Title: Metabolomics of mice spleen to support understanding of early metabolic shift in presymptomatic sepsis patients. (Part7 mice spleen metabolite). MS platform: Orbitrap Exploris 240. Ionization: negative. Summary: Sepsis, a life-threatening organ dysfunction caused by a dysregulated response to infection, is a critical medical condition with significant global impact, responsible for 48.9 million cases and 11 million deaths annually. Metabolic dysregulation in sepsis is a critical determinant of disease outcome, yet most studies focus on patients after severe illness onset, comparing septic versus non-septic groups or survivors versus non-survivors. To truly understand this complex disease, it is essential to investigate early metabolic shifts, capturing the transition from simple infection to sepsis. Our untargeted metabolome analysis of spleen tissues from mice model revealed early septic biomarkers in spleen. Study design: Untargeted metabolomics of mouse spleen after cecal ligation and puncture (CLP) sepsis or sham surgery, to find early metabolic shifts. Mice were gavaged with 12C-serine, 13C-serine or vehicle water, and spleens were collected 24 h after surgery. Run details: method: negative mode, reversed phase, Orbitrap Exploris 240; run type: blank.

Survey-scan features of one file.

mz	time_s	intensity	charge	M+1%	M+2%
89.024	75	2.6e5	-	-	-
116.929	77	2.3e5	-	-	-
112.986	78	6.3e5	-	-	-
129.867	78	1.5e5	-	-	-
89.024	79	2.6e5	-	-	-
102.949	83	3.9e5	-	-	-
344.866	83	1.4e5	1	14	-
98.907	83	1.1e5	-	-	-
178.978	83	1.2e6	-	-	-
206.973	83	1.0e6	-	-	-
132.868	83	9.1e5	-	-	-
112.986	83	8.1e5	-	-	-
134.865	83	7.5e5	-	-	-
215.160	83	3.9e5	1	9	-
136.910	83	2.6e5	-	-	-
152.120	83	2.2e5	-	-	-
126.881	83	2.1e5	-	-	-
170.871	83	2.0e5	-	-	-
180.973	83	1.9e5	-	-	-
239.903	83	1.8e5	-	-	-
128.878	83	1.4e5	-	-	-
134.988	83	1.3e5	-	-	-
172.868	83	1.2e5	-	-	-
256.955	83	1.1e5	-	-	-
160.842	84	2.8e5	-	-	-
162.839	84	2.8e5	-	-	-
164.836	84	1.0e5	-	-	-
68.996	87	3.6e5	-	-	-
123.902	92	2.3e5	-	-	-
225.897	93	3.4e6	1	3	32
135.902	93	2.7e6	1	1	29
125.873	93	1.6e6	-	-	-
207.931	93	8.8e5	1	3	3
100.934	93	3.8e5	-	-	-
116.928	93	2.5e5	-	-	-
163.941	93	2.4e5	-	-	-
179.936	93	1.8e5	-	-	-
129.867	93	1.6e5	-	-	-
173.926	93	1.6e5	-	-	-
293.885	93	1.5e5	-	-	-
252.916	93	1.2e5	-	-	-
144.923	93	1.2e5	-	-	-
91.912	93	1.2e5	-	-	-
315.864	93	1.1e5	-	-	-
85.947	93	1.1e5	-	-	-
275.919	93	1.0e5	-	-	-
235.926	93	4.0e6	1	4	2
145.931	93	3.2e6	1	2	1
89.024	93	3.7e5	-	-	-
162.893	93	2.9e5	-	-	-
233.931	93	2.6e5	-	-	-
223.902	93	1.9e5	-	-	-
160.893	93	1.9e5	-	-	-
143.935	93	1.8e5	-	-	-
248.904	93	1.8e5	-	-	-
238.875	93	1.8e5	-	-	-
159.894	93	1.8e5	-	-	-
133.907	93	1.7e5	-	-	-
156.895	93	1.5e5	-	-	-
303.913	93	1.5e5	-	-	-
352.854	93	1.4e5	-	-	-
463.794	93	1.1e5	1	25	-
164.895	93	1.1e5	-	-	-
190.888	93	1.1e5	-	-	-
161.894	93	1.0e5	-	-	-
112.986	94	8.2e5	-	-	-
68.996	94	4.6e5	-	-	-
134.865	97	4.3e5	-	-	-
135.902	99	1.7e6	-	-	-
125.873	100	1.4e6	-	-	-
136.863	101	1.7e5	-	-	-
112.986	102	6.9e5	-	-	-
135.902	102	1.7e6	-	-	-
135.902	106	1.9e6	-	-	-
116.928	106	2.0e5	-	-	-
125.873	107	1.5e6	-	-	-
102.949	110	3.2e5	-	-	-
145.931	112	1.9e6	-	-	-
102.949	114	3.3e5	-	-	-
160.842	115	1.7e5	-	-	-
126.881	115	1.2e5	-	-	-
112.986	116	7.4e5	-	-	-
89.024	116	3.4e5	-	-	-
125.873	118	1.6e6	-	-	-
127.870	118	9.7e5	-	-	-
116.929	123	2.2e5	-	-	-
89.024	126	2.9e5	-	-	-
123.902	126	1.5e5	-	-	-
112.986	126	6.2e5	-	-	-
116.928	129	2.1e5	-	-	-
116.928	131	2.5e5	-	-	-
135.902	138	1.9e6	-	-	-
187.874	138	2.2e5	-	-	-
123.902	138	1.9e5	-	-	-
129.867	138	1.8e5	-	-	-
143.884	138	1.1e5	-	-	-
215.869	138	2.1e6	-	-	-
217.866	138	1.3e6	-	-	-
125.873	139	1.8e6	-	-	-
127.870	139	1.1e6	-	-	-
207.837	139	6.0e5	-	-	-
205.840	139	5.8e5	-	-	-
163.847	139	2.4e5	-	-	-
161.850	139	2.4e5	-	-	-
116.928	139	2.3e5	-	-	-
219.863	139	2.2e5	-	-	-
100.934	139	2.1e5	-	-	-
209.834	139	2.0e5	-	-	-
189.871	139	1.6e5	-	-	-
112.986	141	6.5e5	-	-	-
116.929	146	2.6e5	-	-	-
89.024	148	2.9e5	-	-	-
135.902	152	2.1e6	-	-	-
116.928	152	2.5e5	-	-	-
112.986	157	6.2e5	-	-	-
135.902	158	1.9e6	-	-	-
129.936	159	2.7e5	-	-	-
213.873	159	1.3e5	-	-	-
123.878	159	1.2e5	-	-	-
173.926	159	1.2e5	-	-	-
102.949	161	2.9e5	-	-	-
100.934	162	3.1e5	-	-	-
116.928	162	2.7e5	-	-	-
129.867	162	1.8e5	-	-	-
265.890	162	1.1e5	-	-	-
112.986	167	6.4e5	-	-	-
112.986	170	6.2e5	-	-	-
68.996	170	3.7e5	-	-	-
112.986	176	6.5e5	-	-	-
89.024	176	2.9e5	-	-	-
116.929	179	2.6e5	-	-	-
137.899	182	6.4e5	-	-	-
89.024	184	2.8e5	-	-	-
135.902	189	1.8e6	-	-	-
89.024	189	2.8e5	-	-	-
89.024	200	2.8e5	-	-	-
125.873	204	1.7e6	-	-	-
127.870	204	1.1e6	-	-	-
116.929	204	2.6e5	-	-	-
129.867	204	1.7e5	-	-	-
68.996	207	3.5e5	-	-	-
112.986	208	6.3e5	-	-	-
112.986	214	6.2e5	-	-	-
89.024	216	2.9e5	-	-	-
116.929	223	2.7e5	-	-	-
129.936	224	2.0e5	-	-	-
89.024	227	2.8e5	-	-	-
116.929	228	2.7e5	-	-	-
112.986	231	6.1e5	-	-	-
116.928	236	2.6e5	-	-	-
102.949	241	3.4e5	-	-	-
353.060	241	1.7e5	1	19	-
145.931	242	2.3e6	1	2	-
285.073	242	1.2e6	-	-	-
112.986	242	9.6e5	-	-	-
68.996	242	6.0e5	-	-	-
380.224	242	3.8e5	1	16	-
275.044	242	2.8e5	-	-	-
426.230	242	2.5e5	1	16	-
286.081	242	2.4e5	-	-	-
331.078	242	1.8e5	1	13	-
241.083	242	1.6e5	-	-	-
494.218	242	1.5e5	1	14	-
444.011	242	1.4e5	1	24	-
399.065	242	1.3e5	1	14	-
606.944	242	1.3e5	1	29	10
379.218	242	1.1e5	-	-	-
284.066	242	1.6e5	-	-	-
126.881	242	1.6e5	-	-	-
162.839	243	2.0e5	-	-	-
128.878	243	1.0e5	-	-	-
100.934	246	1.8e5	-	-	-
68.996	248	4.1e5	-	-	-
89.024	248	3.0e5	-	-	-
116.929	248	2.4e5	-	-	-
511.793	249	1.6e5	-	-	-
137.899	250	6.6e5	-	-	-
135.902	250	2.1e6	-	-	-
123.902	250	1.9e5	-	-	-
656.715	252	1.6e5	1	28	18
465.787	252	1.3e5	-	-	-
307.856	254	2.1e5	-	-	-
68.996	255	4.7e5	-	-	-
89.024	255	3.5e5	-	-	-
102.949	257	3.7e5	-	-	-
68.996	258	5.3e5	-	-	-
132.868	258	4.4e5	-	-	-
134.865	258	3.7e5	-	-	-
136.863	258	1.5e5	-	-	-
157.872	259	1.9e5	-	-	-
116.928	270	1.8e5	-	-	-
89.024	270	3.3e5	1	5	-
112.986	272	9.4e5	-	-	-
102.949	274	3.0e5	-	-	-
116.928	275	1.8e5	-	-	-
129.867	275	1.5e5	-	-	-
293.885	275	1.3e5	-	-	-
68.996	276	5.5e5	-	-	-
89.024	277	3.2e5	-	-	-
68.996	281	5.3e5	-	-	-
112.986	284	9.5e5	-	-	-
89.024	289	3.2e5	-	-	-
89.024	295	3.3e5	-	-	-
125.873	296	1.4e6	-	-	-
205.840	297	6.2e5	-	-	-
163.847	297	2.6e5	-	-	-
209.834	297	2.2e5	-	-	-
197.808	298	1.3e5	-	-	-
135.902	301	1.7e6	-	-	-
207.837	301	6.6e5	-	-	-
116.929	301	2.1e5	-	-	-
129.867	301	1.6e5	-	-	-
144.923	301	1.2e5	-	-	-
173.926	301	1.2e5	-	-	-
68.996	305	5.6e5	-	-	-
161.850	313	2.5e5	-	-	-
148.879	313	1.2e5	-	-	-
68.996	314	5.6e5	-	-	-
89.024	314	3.2e5	-	-	-
125.873	316	1.4e6	-	-	-
116.929	316	1.5e5	-	-	-
129.867	316	1.4e5	-	-	-
228.846	317	1.1e5	-	-	-
219.845	318	2.9e5	-	-	-
221.842	319	1.8e5	-	-	-
125.873	321	1.5e6	-	-	-
167.928	321	1.7e5	-	-	-
338.859	322	1.1e5	-	-	-
231.871	324	1.0e5	-	-	-
326.830	326	1.9e5	-	-	-
211.918	327	2.9e5	-	-	-
229.874	329	2.7e5	-	-	-
444.168	331	6.6e6	1	27	5
490.174	331	4.1e6	1	24	-
317.044	331	3.4e6	-	-	-
172.122	331	1.8e6	1	9	-
231.932	331	1.7e6	-	-	-
187.942	331	1.3e6	-	-	-
558.161	331	1.0e6	1	25	-
434.139	331	8.7e5	1	36	32
273.055	331	8.0e5	-	-	-
475.983	331	6.5e5	1	27	-
400.178	331	5.8e5	-	-	-
442.173	331	4.5e5	1	15	-
102.949	331	4.1e5	-	-	-
89.024	331	3.3e5	-	-	-
263.026	331	2.5e5	-	-	-
296.987	331	2.4e5	-	-	-
309.013	331	2.1e5	-	-	-
315.049	331	2.0e5	-	-	-
326.060	331	2.0e5	-	-	-
457.146	331	1.8e5	-	-	-
431.037	331	1.7e5	-	-	-
298.984	331	1.7e5	-	-	-
330.022	331	1.6e5	-	-	-
359.055	331	1.6e5	-	-	-
232.931	331	1.6e5	-	-	-
188.941	331	1.4e5	-	-	-
548.133	331	1.2e5	-	-	-
461.158	331	1.2e5	-	-	-
154.089	331	1.0e5	-	-	-
112.986	332	2.3e6	1	2	-
318.052	332	1.4e6	1	8	5
68.996	332	1.4e6	-	-	-
308.024	332	1.1e6	1	10	32
443.162	332	8.3e5	-	-	-
307.016	332	7.0e5	-	-	-
297.995	332	4.8e5	-	-	-
489.167	332	4.8e5	-	-	-
512.156	332	4.7e5	1	46	-
363.050	332	3.7e5	-	-	-
299.992	332	2.9e5	-	-	-
316.038	332	2.1e5	-	-	-
386.040	332	2.0e5	-	-	-
463.983	332	1.9e5	1	18	29
331.030	332	1.8e5	-	-	-
321.001	332	1.6e5	-	-	-
335.042	332	1.6e5	-	-	-
376.011	332	1.6e5	-	-	-
638.917	332	1.5e5	1	29	-
557.154	332	1.4e5	-	-	-
349.868	332	1.3e5	1	21	-
591.107	332	1.1e5	-	-	-
288.091	332	1.0e5	-	-	-
385.032	333	2.9e5	-	-	-
375.003	333	1.1e5	-	-	-
162.839	333	5.6e5	-	-	-
160.842	333	5.5e5	-	-	-
126.881	333	3.9e5	-	-	-
128.878	333	2.5e5	-	-	-
172.868	333	2.1e5	-	-	-
164.836	333	1.9e5	-	-	-
189.858	333	1.4e5	-	-	-
153.900	333	1.3e5	-	-	-
256.955	333	1.2e5	-	-	-
229.874	334	2.9e5	-	-	-
168.836	334	1.1e5	-	-	-
89.024	335	3.2e5	-	-	-
219.845	335	2.7e5	-	-	-
125.873	337	1.6e6	-	-	-
217.866	337	1.1e6	-	-	-
207.837	337	7.3e5	1	2	-
227.894	337	6.0e5	-	-	-
161.850	337	2.9e5	-	-	-
163.847	337	2.7e5	-	-	-
197.808	337	1.6e5	-	-	-
165.844	337	1.1e5	-	-	-
197.902	338	2.6e5	-	-	-
187.873	338	1.3e5	-	-	-
195.811	338	1.0e5	-	-	-
231.871	339	1.0e5	-	-	-
102.949	341	3.4e5	-	-	-
215.869	345	1.7e6	-	-	-
102.949	346	3.1e5	-	-	-
465.787	348	1.1e5	-	-	-
133.907	349	1.2e5	-	-	-
89.024	356	3.5e5	-	-	-
225.897	357	1.9e6	-	-	-
125.873	357	1.5e6	-	-	-
102.949	357	3.7e5	-	-	-
656.715	358	1.2e5	-	-	-
213.873	359	1.0e5	-	-	-
89.024	364	3.4e5	-	-	-
125.873	365	1.4e6	1	3	-
112.986	365	1.4e6	-	-	-
102.949	368	3.3e5	-	-	-
89.024	369	3.4e5	1	6	-
155.874	373	3.0e5	-	-	-
221.842	373	1.9e5	-	-	-
187.861	373	1.7e5	-	-	-
125.873	375	1.5e6	-	-	-
209.834	375	2.2e5	-	-	-
102.949	378	3.1e5	-	-	-
301.914	378	2.4e5	-	-	-
311.943	378	1.8e5	-	-	-
303.912	378	1.3e5	-	-	-
291.885	378	1.3e5	-	-	-
293.885	378	1.1e5	-	-	-
89.024	383	3.4e5	-	-	-
129.867	386	1.6e5	-	-	-
223.902	387	1.0e5	-	-	-
133.907	387	1.0e5	-	-	-
135.902	388	1.6e6	-	-	-
123.878	388	1.1e5	-	-	-
125.873	389	1.5e6	-	-	-
170.871	390	3.0e5	-	-	-
197.890	390	1.3e5	-	-	-
248.904	394	1.4e5	-	-	-
112.986	395	1.7e6	-	-	-
170.833	395	1.9e5	-	-	-
125.873	397	1.5e6	-	-	-
135.902	397	1.4e6	-	-	-
127.870	397	1.0e6	-	-	-
205.840	397	6.4e5	-	-	-
238.875	397	2.1e5	-	-	-
219.863	397	2.0e5	-	-	-
224.895	397	2.0e5	-	-	-
228.846	397	1.7e5	-	-	-
157.899	397	1.4e5	-	-	-
230.843	397	1.3e5	-	-	-
252.916	397	1.0e5	-	-	-
233.861	399	1.5e5	-	-	-
201.889	401	2.8e5	-	-	-
203.886	401	1.7e5	-	-	-
135.902	406	1.6e6	1	2	-
125.873	406	1.5e6	-	-	-
119.908	406	2.3e5	-	-	-
148.879	406	2.3e5	-	-	-
142.914	406	1.5e5	-	-	-
163.897	406	1.2e5	-	-	-
125.873	410	1.4e6	-	-	-
211.918	410	6.4e5	-	-	-
167.928	410	3.4e5	-	-	-
213.915	410	2.2e5	-	-	-
169.925	410	1.3e5	-	-	-
279.906	410	1.3e5	-	-	-
186.114	410	3.7e5	-	-	-
183.848	411	2.8e5	-	-	-
185.845	414	1.8e5	-	-	-
289.141	414	1.1e5	-	-	-
243.890	416	1.7e5	-	-	-
112.986	418	2.4e6	-	-	-
171.066	420	1.1e5	-	-	-
173.082	421	2.7e5	-	-	-
244.985	422	2.1e5	-	-	-
193.877	422	2.0e5	-	-	-
149.887	424	1.7e5	-	-	-
135.902	427	1.3e6	-	-	-
261.134	427	1.0e5	-	-	-
248.887	430	1.3e5	-	-	-
234.924	432	1.7e5	-	-	-
239.093	432	1.6e5	-	-	-
112.986	433	2.7e6	-	-	-
102.949	433	3.1e5	-	-	-
298.943	434	5.8e5	-	-	-
138.020	435	9.2e5	1	7	-
211.098	435	1.5e5	-	-	-
183.005	435	1.5e5	-	-	-
309.963	436	9.6e5	1	13	8
299.935	436	5.4e5	-	-	-
